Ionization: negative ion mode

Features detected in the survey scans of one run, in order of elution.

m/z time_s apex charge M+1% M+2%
103.923 3 1.2e1 - - -
162.982 4 1.3e1 - - -
218.869 5 1.2e1 - - -
210.954 6 5.1e0 - - -
352.851 6 1.3e1 - - -
158.894 7 7.1e0 - - -
115.922 7 6.1e0 - - -
136.912 7 4.1e0 - - -
132.864 7 5.1e0 - - -
145.938 9 9.1e0 - - -
101.938 9 4.2e0 - - -
112.985 9 3.0e0 - - -
262.856 10 1.0e1 - - -
117.936 10 6.2e0 - - -
178.980 11 1.3e1 - - -
235.923 11 3.0e0 - - -
262.871 12 1.1e1 - - -
146.896 12 7.1e0 - - -
652.674 12 2.0e0 - - -
146.940 13 1.8e1 - - -
467.787 13 3.0e0 - - -
190.925 13 1.6e1 - - -
162.933 13 5.1e0 - - -
145.932 15 9.6e0 - - -
102.951 15 2.8e1 - - -
160.898 16 6.1e0 - - -
150.921 16 7.1e0 - - -
112.981 16 5.1e0 - - -
190.932 17 1.7e1 - - -
136.905 17 3.0e0 - - -
322.835 17 2.0e0 - - -
158.896 17 5.1e0 - - -
401.810 17 4.1e0 - - -
103.918 18 1.1e1 - - -
161.895 18 7.6e0 - - -
156.899 18 5.1e0 - - -
183.013 18 9.5e0 - - -
171.876 18 3.0e0 - - -
206.973 19 1.8e1 - - -
162.984 19 1.1e1 - - -
